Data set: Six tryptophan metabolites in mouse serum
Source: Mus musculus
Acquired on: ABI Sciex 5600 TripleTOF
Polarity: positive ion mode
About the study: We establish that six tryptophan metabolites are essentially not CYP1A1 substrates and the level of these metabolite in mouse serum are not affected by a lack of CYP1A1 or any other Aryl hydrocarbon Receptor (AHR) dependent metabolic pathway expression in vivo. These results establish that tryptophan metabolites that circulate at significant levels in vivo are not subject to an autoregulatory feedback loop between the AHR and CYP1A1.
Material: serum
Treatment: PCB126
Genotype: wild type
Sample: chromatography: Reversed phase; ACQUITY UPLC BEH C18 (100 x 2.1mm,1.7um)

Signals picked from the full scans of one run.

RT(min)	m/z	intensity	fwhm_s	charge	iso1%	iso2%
15.29	331.210	1.2e3	19	-	-	-
15.29	410.762	1.0e3	31	-	-	-
15.29	465.316	9.3e2	29	-	-	-
15.33	122.096	1.6e3	69	-	-	-
15.33	839.561	1.4e3	36	-	-	-
15.33	430.250	1.2e3	12	-	-	-
15.33	463.303	1.1e3	14	-	-	-
15.33	431.251	1.0e3	33	-	-	-
15.33	748.539	9.7e2	19	-	-	-
15.33	909.502	8.9e2	19	-	-	-
15.37	897.543	2.2e3	29	-	-	-
15.37	630.448	1.9e3	24	-	-	-
15.37	821.532	1.4e3	12	-	-	-
15.37	494.324	9.4e2	14	-	-	-
15.37	367.271	9.0e2	21	-	-	-
15.40	864.563	2.1e3	26	-	-	-
15.40	820.542	2.0e3	52	-	-	-
15.40	916.579	1.8e3	21	-	-	-
15.40	686.430	1.8e3	17	-	-	-
15.40	247.242	1.5e3	14	-	-	-
15.40	546.282	1.4e3	17	-	-	-
15.40	620.394	1.2e3	14	-	-	-
15.40	431.258	1.2e3	31	-	-	-
15.40	370.294	7.4e2	12	-	-	-
15.44	865.555	2.0e3	17	-	-	-
15.44	329.270	1.9e3	29	-	-	-
15.44	228.196	1.1e3	78	-	-	-
15.44	143.959	8.4e2	52	-	-	-
15.48	697.522	1.8e3	19	-	-	-
15.48	866.577	1.7e3	69	-	-	-
15.48	994.546	1.4e3	43	-	-	-
15.48	634.406	1.3e3	14	-	-	-
15.48	609.398	1.1e3	43	-	-	-
15.52	294.188	1.4e3	14	-	-	-
15.56	962.558	2.0e3	17	1	78	-
15.56	881.567	2.0e3	26	-	-	-
15.56	871.552	1.8e3	24	-	-	-
15.56	847.541	1.7e3	17	-	-	-
15.56	387.168	1.7e3	19	-	-	-
15.56	837.033	1.3e3	19	-	-	-
15.56	391.284	1.3e3	36	-	-	-
15.56	814.042	8.9e2	17	-	-	-
15.60	397.383	2.2e3	24	-	-	-
15.60	879.540	2.1e3	29	-	-	-
15.60	727.566	2.1e3	31	-	-	-
15.60	908.499	2.0e3	19	-	-	-
15.60	387.163	2.0e3	45	-	-	-
15.60	823.034	2.0e3	33	-	-	-
15.60	732.443	1.9e3	33	-	-	-
15.60	410.761	1.4e3	26	-	-	-
15.60	813.501	1.3e3	21	-	-	-
15.60	430.374	1.2e3	17	-	-	-
15.60	900.541	1.2e3	19	-	-	-
15.60	108.081	7.2e2	21	-	-	-
15.60	60.044	6.6e2	29	-	-	-
15.64	648.426	2.0e3	40	-	-	-
15.64	904.540	2.0e3	36	-	-	-
15.64	857.583	1.3e3	14	-	-	-
15.64	313.159	8.4e2	24	-	-	-
15.64	865.568	7.6e2	14	-	-	-
15.64	331.210	7.3e2	17	-	-	-
15.68	800.569	1.9e3	14	-	-	-
15.68	401.264	1.6e3	12	2	56	-
15.68	947.491	1.6e3	17	-	-	-
15.68	903.533	1.5e3	14	-	-	-
15.68	83.997	1.3e3	83	-	-	-
15.68	98.961	7.3e2	154	-	-	-
15.72	834.036	2.1e3	19	-	-	-
15.72	502.329	1.9e3	26	-	-	-
15.72	874.579	1.9e3	19	-	-	-
15.72	476.311	1.2e3	14	-	-	-
15.72	786.547	1.0e3	26	-	-	-
15.76	383.786	1.7e3	17	-	-	-
15.76	755.543	1.2e3	12	-	-	-
15.76	124.086	1.1e3	287	-	-	-
15.80	497.346	1.9e3	14	-	-	-
15.80	765.564	1.9e3	33	-	-	-
15.80	775.569	1.6e3	19	-	-	-
15.80	371.765	1.5e3	19	-	-	-
15.80	817.048	9.3e2	12	-	-	-
15.84	609.391	1.7e3	7	-	-	-
15.88	820.587	1.8e3	21	-	-	-
15.88	873.545	1.1e3	26	-	-	-
15.92	562.329	2.1e3	10	-	-	-
15.96	872.559	2.1e3	55	-	-	-
16.00	351.215	1.8e3	19	-	-	-
16.00	789.540	1.4e3	21	-	-	-
16.04	947.493	2.1e3	14	-	-	-
16.04	716.560	2.1e3	33	-	-	-
16.04	380.338	1.7e3	31	-	-	-
16.08	502.325	1.8e3	7	-	-	-
16.08	766.063	1.6e3	21	-	-	-
16.08	353.157	1.5e3	17	-	-	-
16.08	856.564	1.2e3	17	-	-	-
16.12	384.291	1.6e3	21	-	-	-
16.12	433.749	1.6e3	26	-	-	-
16.12	910.539	1.1e3	10	-	-	-
16.16	820.551	1.8e3	10	-	-	-
16.16	410.760	1.6e3	12	-	-	-
16.16	331.209	1.5e3	17	-	-	-
16.16	386.174	1.2e3	24	-	-	-
16.16	436.252	8.9e2	17	-	-	-
16.16	801.581	8.6e2	55	-	-	-
16.20	84.994	7.5e2	131	-	-	-
16.24	380.254	2.1e3	17	-	-	-
16.24	806.048	2.0e3	14	-	-	-
16.24	431.249	1.7e3	59	-	-	-
16.24	580.358	1.6e3	29	-	-	-
16.24	811.575	1.4e3	19	-	-	-
16.24	898.540	1.1e3	50	-	-	-
16.28	908.495	2.1e3	17	-	-	-
16.28	845.526	2.0e3	52	-	-	-
16.28	539.387	2.0e3	7	-	-	-
16.28	806.656	1.6e3	17	-	-	-
16.28	833.537	1.6e3	19	2	86	-
16.28	399.261	1.4e3	14	-	-	-
16.28	309.129	1.4e3	29	-	-	-
16.32	869.536	2.0e3	17	-	-	-
16.32	707.545	1.8e3	67	-	-	-
16.32	83.996	1.5e3	43	-	-	-
16.32	184.072	1.4e3	71	-	-	-
16.32	776.573	1.4e3	14	-	-	-
16.32	916.586	1.1e3	21	-	-	-
16.32	876.593	1.1e3	24	-	-	-
16.32	690.476	8.4e2	14	-	-	-
16.32	78.998	5.3e2	19	-	-	-
16.36	845.536	1.9e3	57	-	-	-
16.39	122.096	1.9e3	188	-	-	-
16.39	502.490	1.8e3	12	-	-	-
16.39	814.534	1.8e3	14	-	-	-
16.39	776.539	1.2e3	33	1	71	-
16.39	370.351	9.9e2	26	-	-	-
16.43	727.558	1.9e3	21	-	-	-
16.43	410.762	1.5e3	24	2	61	-
16.43	827.035	1.3e3	19	-	-	-
16.43	273.164	1.1e3	24	-	-	-
16.47	415.775	1.7e3	31	-	-	-
16.47	765.568	1.6e3	14	-	-	-
16.51	766.562	2.1e3	24	-	-	-
16.51	837.525	1.9e3	17	-	-	-
16.51	929.479	1.5e3	31	-	-	-
16.55	869.523	1.7e3	14	-	-	-
16.55	283.263	1.5e3	19	-	-	-
16.55	890.564	1.2e3	24	-	-	-
16.55	848.041	1.2e3	38	-	-	-
16.55	756.471	1.1e3	24	-	-	-
16.55	388.163	1.1e3	45	-	-	-
16.55	389.265	1.1e3	40	-	-	-
16.55	849.576	7.9e2	19	-	-	-
16.59	857.576	1.5e3	10	-	-	-
16.59	561.373	1.5e3	14	-	-	-
16.59	827.508	1.4e3	17	-	-	-
16.59	351.283	1.4e3	31	-	-	-
16.59	386.167	1.0e3	14	-	-	-
16.59	784.524	7.2e2	17	-	-	-
16.63	818.597	1.7e3	12	-	-	-
16.63	819.556	1.6e3	24	-	-	-
16.63	888.504	1.5e3	38	-	-	-
16.63	430.248	1.3e3	43	-	-	-
16.63	904.546	1.3e3	19	-	-	-
16.63	381.352	1.3e3	40	-	-	-
16.63	834.031	1.2e3	14	-	-	-
16.63	583.351	1.1e3	17	-	-	-
16.67	930.570	1.7e3	45	-	-	-
16.67	649.427	1.5e3	17	-	-	-
16.67	800.579	1.4e3	26	-	-	-
16.67	522.356	1.1e3	10	-	-	-
16.67	331.211	1.0e3	21	-	-	-
16.71	775.571	1.4e3	26	-	-	-
16.71	860.536	1.3e3	21	-	-	-
16.71	610.392	1.3e3	12	-	-	-
16.71	361.274	1.3e3	43	-	-	-
16.71	367.195	8.4e2	21	-	-	-
16.71	839.038	7.6e2	19	-	-	-
16.75	818.551	1.8e3	17	-	-	-
16.75	797.523	1.4e3	40	-	-	-
16.75	447.380	1.3e3	17	-	-	-
16.79	608.396	1.7e3	17	-	-	-
16.79	792.579	1.5e3	21	-	-	-
16.79	864.549	1.4e3	17	-	-	-
16.79	837.542	1.3e3	24	-	-	-
16.79	716.453	1.3e3	29	-	-	-
16.79	373.221	1.2e3	26	-	-	-
16.79	744.486	1.1e3	86	-	-	-
16.79	648.423	1.1e3	19	-	-	-
16.79	417.738	7.1e2	19	-	-	-
16.83	928.477	1.9e3	48	-	-	-
16.83	880.552	1.8e3	38	-	-	-
16.83	874.570	1.5e3	21	-	-	-
16.83	892.533	1.4e3	14	-	-	-
16.83	778.580	1.3e3	36	-	-	-
16.83	815.539	1.2e3	14	-	-	-
16.83	813.033	1.2e3	55	-	-	-
16.83	948.511	9.7e2	29	-	-	-
16.83	868.595	9.3e2	21	-	-	-
16.83	353.247	7.9e2	26	-	-	-
16.87	849.553	2.1e3	12	-	-	-
16.87	793.554	1.9e3	31	-	-	-
16.87	398.386	1.8e3	86	-	-	-
16.87	840.578	1.5e3	12	-	-	-
16.87	788.553	1.5e3	10	-	-	-
16.87	898.487	1.4e3	14	-	-	-
16.87	841.551	1.2e3	33	-	-	-
16.87	876.525	1.2e3	14	-	-	-
16.87	806.009	9.8e2	19	-	-	-
16.87	313.161	9.6e2	31	-	-	-
16.87	851.587	7.7e2	24	-	-	-
16.87	60.044	7.1e2	138	-	-	-
16.91	913.527	2.0e3	19	-	-	-
16.91	824.552	1.7e3	14	-	-	-
16.91	724.526	1.3e3	55	-	-	-
16.91	591.389	1.0e3	57	-	-	-
16.91	912.536	1.0e3	14	-	-	-
16.91	761.579	6.8e2	14	-	-	-
16.95	878.538	2.0e3	26	-	-	-
16.95	773.537	1.7e3	17	-	-	-
16.95	487.361	1.7e3	24	-	-	-
16.95	614.484	1.0e3	14	-	-	-
16.95	823.020	9.5e2	17	-	-	-
16.95	622.482	8.9e2	21	-	-	-
16.95	297.281	7.9e2	31	-	-	-
16.95	527.430	7.0e2	21	-	-	-
16.95	143.958	5.4e2	14	-	-	-
16.99	821.548	2.0e3	14	-	-	-
16.99	370.357	1.1e3	33	-	-	-
16.99	525.373	8.0e2	21	-	-	-
16.99	916.593	7.5e2	26	-	-	-
17.03	504.344	1.4e3	43	-	-	-
17.03	740.529	1.3e3	26	-	-	-
17.03	804.988	1.3e3	14	-	-	-
17.03	798.527	1.3e3	17	-	-	-
17.03	518.319	7.3e2	14	-	-	-
17.03	383.362	7.2e2	19	-	-	-
17.07	526.429	1.7e3	21	-	-	-
17.07	904.554	1.4e3	14	-	-	-
17.07	444.337	1.3e3	19	-	-	-
17.07	890.523	1.1e3	29	-	-	-
17.07	892.527	9.9e2	40	-	-	-
17.07	909.502	7.9e2	10	-	-	-
17.07	108.080	6.4e2	52	-	-	-
17.07	271.152	5.9e2	14	-	-	-
17.07	394.250	5.0e2	12	-	-	-
17.11	377.325	1.7e3	19	-	-	-
17.11	439.381	1.6e3	21	-	-	-
17.11	694.460	1.3e3	10	-	-	-
17.11	833.537	1.2e3	17	-	-	-
17.11	336.325	1.1e3	17	-	-	-
17.11	858.589	1.1e3	36	-	-	-
17.11	421.350	1.1e3	10	-	-	-
17.11	319.162	9.3e2	29	-	-	-
17.15	622.408	1.7e3	10	-	-	-
17.19	341.305	2.0e3	17	-	-	-
17.19	868.530	1.8e3	50	-	-	-
17.19	624.509	1.8e3	17	-	-	-
17.19	678.461	1.1e3	14	-	-	-
17.19	808.517	1.0e3	17	-	-	-
17.19	810.020	9.6e2	19	-	-	-
17.23	788.517	1.5e3	14	-	-	-
17.23	385.346	1.3e3	43	-	-	-
17.23	825.565	1.1e3	12	-	-	-
17.23	853.561	1.1e3	29	-	-	-
17.23	403.272	6.7e2	33	-	-	-
17.23	962.557	6.3e2	14	-	-	-
17.27	445.368	1.8e3	62	-	-	-
17.27	817.566	1.7e3	19	-	-	-
17.27	824.582	1.7e3	24	-	-	-
17.27	850.577	1.6e3	50	1	53	-
17.27	853.550	1.4e3	19	-	-	-
17.27	888.552	1.1e3	19	-	-	-
17.27	447.380	9.7e2	19	-	-	-
17.27	353.246	8.4e2	50	-	-	-
17.27	894.601	8.2e2	55	-	-	-
17.27	792.047	5.4e2	12	-	-	-
17.31	796.543	2.1e3	57	-	-	-
17.31	906.570	1.9e3	19	1	45	-
17.31	730.571	1.8e3	21	-	-	-
17.31	844.580	1.8e3	26	1	66	-
17.31	842.579	1.6e3	36	-	-	-
17.31	875.582	1.4e3	12	-	-	-
17.31	704.583	1.4e3	12	-	-	-
17.31	627.292	1.3e3	29	-	-	-
17.31	822.025	1.2e3	74	-	-	-
17.31	796.514	1.0e3	14	-	-	-
17.31	374.218	1.0e3	19	-	-	-
17.31	890.573	9.4e2	29	-	-	-
17.31	873.563	9.3e2	50	-	-	-
17.31	786.559	8.1e2	10	-	-	-
17.31	750.543	7.9e2	40	-	-	-
17.34	435.772	1.9e3	10	2	46	-
17.34	820.582	1.9e3	45	-	-	-
17.34	874.580	1.5e3	57	-	-	-
17.34	423.764	1.3e3	17	-	-	-
17.34	826.587	1.3e3	19	-	-	-
17.34	892.579	1.2e3	10	-	-	-
17.34	723.512	1.2e3	40	-	-	-
17.34	431.257	1.0e3	26	-	-	-
17.34	385.757	9.8e2	38	-	-	-
17.34	401.740	9.6e2	67	-	-	-
17.34	441.207	8.8e2	26	-	-	-
17.34	879.543	8.7e2	59	-	-	-
17.34	821.023	8.4e2	19	-	-	-
17.34	384.338	7.8e2	21	-	-	-
17.34	819.529	6.3e2	19	-	-	-
17.38	793.564	2.1e3	31	1	81	-
17.38	860.492	1.4e3	81	-	-	-
17.38	816.040	1.4e3	38	-	-	-
17.38	799.574	1.2e3	26	-	-	-
17.38	882.579	1.1e3	43	-	-	-
17.38	893.535	8.6e2	19	-	-	-
17.38	767.575	7.5e2	31	-	-	-
17.38	447.292	4.3e2	24	-	-	-
17.42	789.536	1.5e3	21	-	-	-
17.42	788.543	1.5e3	12	-	-	-
17.42	880.565	1.2e3	67	-	-	-
17.42	902.462	1.1e3	62	1	69	-
17.42	744.551	9.6e2	45	-	-	-
17.42	446.371	8.4e2	67	-	-	-
17.42	864.569	7.6e2	14	-	-	-
17.42	371.101	7.0e2	14	-	-	-
17.42	839.562	7.0e2	19	-	-	-
17.46	313.148	1.7e3	12	-	-	-
17.46	744.476	1.0e3	52	-	-	-
17.46	714.543	1.0e3	21	-	-	-
17.46	564.400	8.5e2	24	-	-	-
17.46	834.529	8.2e2	29	-	-	-
17.46	326.155	7.9e2	14	-	-	-
17.46	393.749	7.9e2	48	2	56	-
17.46	397.182	7.9e2	38	-	-	-
17.50	795.568	9.9e2	26	-	-	-
17.50	741.557	8.2e2	19	-	-	-
17.50	678.459	6.4e2	14	-	-	-
17.54	818.516	1.0e3	52	-	-	-
17.54	487.361	7.4e2	14	-	-	-
17.54	843.520	6.6e2	19	-	-	-
17.54	329.192	6.6e2	19	-	-	-
17.54	433.251	6.4e2	21	-	-	-
17.58	694.464	1.3e3	12	-	-	-
17.58	878.545	1.0e3	36	-	-	-
17.58	389.263	1.0e3	29	-	-	-
17.58	809.011	9.0e2	12	-	-	-
17.58	835.029	6.5e2	14	-	-	-
17.58	677.222	5.3e2	10	-	-	-
17.58	734.499	4.9e2	10	-	-	-
17.58	386.169	3.5e2	17	-	-	-
17.62	381.300	1.2e3	10	-	-	-
17.62	928.552	7.4e2	78	-	-	-
17.62	737.559	7.1e2	19	-	-	-
17.62	359.205	3.7e2	21	-	-	-
17.66	579.293	2.2e3	38	-	-	-
17.66	338.342	1.2e3	24	-	-	-
17.66	645.303	8.4e2	40	-	-	-
17.66	746.498	7.8e2	21	-	-	-
17.66	792.038	6.0e2	36	-	-	-
17.70	410.255	1.7e3	71	-	-	-
17.70	553.258	1.2e3	7	-	-	-
17.70	887.512	9.7e2	50	-	-	-
17.70	359.152	9.5e2	21	-	-	-
17.70	548.299	9.5e2	17	-	-	-
17.70	819.510	9.3e2	45	-	-	-
17.70	126.961	9.3e2	181	-	-	-
17.70	882.478	6.5e2	26	-	-	-
17.70	811.035	5.2e2	19	-	-	-
17.74	820.538	1.5e3	24	-	-	-
17.74	597.304	1.0e3	24	1	38	-
17.74	803.042	9.0e2	26	-	-	-
17.74	793.047	8.7e2	40	-	-	-
17.74	778.080	8.3e2	26	-	-	-
17.74	842.520	7.1e2	38	-	-	-
17.74	690.471	6.3e2	36	-	-	-
17.74	431.251	5.4e2	17	-	-	-
17.74	108.080	4.9e2	45	-	-	-
17.74	825.534	4.8e2	24	-	-	-
17.78	622.307	1.3e3	33	1	53	-
17.78	602.417	1.1e3	21	-	-	-
17.78	313.274	9.8e2	10	-	-	-
17.78	836.599	6.3e2	26	-	-	-
17.82	619.285	1.0e3	38	-	-	-
17.82	804.043	9.0e2	26	-	-	-
17.82	769.554	7.0e2	19	-	-	-
17.82	702.460	6.2e2	21	-	-	-
17.82	875.579	5.4e2	19	-	-	-
17.82	367.269	3.6e2	26	-	-	-
17.86	391.283	1.3e3	112	-	-	-
17.86	349.210	1.2e3	10	-	-	-
17.86	898.573	8.7e2	50	-	-	-
17.86	888.507	6.6e2	29	-	-	-
17.86	812.030	5.9e2	45	-	-	-
17.86	704.481	5.8e2	26	-	-	-
17.86	798.520	5.3e2	19	-	-	-
17.86	85.940	3.9e2	43	-	-	-
17.86	905.566	3.4e2	17	-	-	-
17.90	722.588	7.9e2	36	-	-	-
17.90	881.569	7.0e2	38	-	-	-
17.90	768.487	7.0e2	33	-	-	-
17.90	512.468	6.8e2	10	-	-	-
17.90	580.296	6.0e2	31	-	-	-
17.90	544.341	5.5e2	31	-	-	-
17.90	371.315	5.2e2	17	-	-	-
17.94	430.744	8.3e2	24	-	-	-
17.94	690.440	6.5e2	19	-	-	-
